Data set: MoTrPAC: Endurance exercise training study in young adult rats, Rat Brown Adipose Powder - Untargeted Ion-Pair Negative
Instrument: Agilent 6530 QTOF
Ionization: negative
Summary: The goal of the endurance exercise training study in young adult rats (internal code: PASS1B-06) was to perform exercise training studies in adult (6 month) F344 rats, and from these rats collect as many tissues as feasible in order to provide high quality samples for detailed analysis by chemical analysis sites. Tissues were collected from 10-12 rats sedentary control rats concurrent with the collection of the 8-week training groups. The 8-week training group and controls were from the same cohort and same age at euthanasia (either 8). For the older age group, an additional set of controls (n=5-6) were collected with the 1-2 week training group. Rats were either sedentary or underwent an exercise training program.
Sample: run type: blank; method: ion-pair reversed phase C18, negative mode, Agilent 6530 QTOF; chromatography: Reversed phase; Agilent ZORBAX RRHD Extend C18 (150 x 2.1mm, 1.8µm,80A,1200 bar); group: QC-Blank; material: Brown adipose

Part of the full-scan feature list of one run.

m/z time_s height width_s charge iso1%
656.959 453 2.2e3 35 - -
686.974 453 2.1e3 27 - -
443.943 453 2.0e3 13 - -
654.151 453 2.0e3 7 - -
502.963 453 1.4e3 7 - -
194.961 453 1.3e3 10 - -
300.010 454 3.1e3 81 - -
1051.947 454 2.9e3 96 - -
408.988 454 1.9e3 13 - -
237.972 454 1.6e3 12 - -
477.137 454 1.5e3 14 - -
557.126 454 1.4e3 22 - -
361.188 454 1.2e3 29 - -
375.149 455 1.8e3 12 - -
551.026 455 1.8e3 9 - -
513.991 455 1.7e3 43 - -
426.029 455 1.4e3 12 - -
338.999 455 1.4e3 25 - -
215.922 456 3.0e3 52 - -
494.934 456 2.4e3 14 - -
627.013 456 2.3e3 32 - -
744.991 456 1.9e3 47 - -
539.152 456 1.7e3 18 - -
751.003 456 1.3e3 20 - -
641.950 456 1.2e3 17 - -
578.165 457 3.0e3 21 - -
349.049 457 1.9e3 14 - -
646.967 457 1.4e3 17 - -
596.136 457 1.3e3 13 - -
299.160 458 3.6e3 22 - -
381.163 458 2.5e3 20 - -
425.034 458 2.5e3 17 - -
496.163 458 2.3e3 20 - -
277.029 458 1.7e3 38 - -
174.992 458 1.6e3 8 - -
443.950 458 1.6e3 17 - -
618.178 458 1.5e3 19 - -
804.955 458 1.4e3 17 - -
431.053 458 1.4e3 14 - -
375.995 458 1.3e3 35 - -
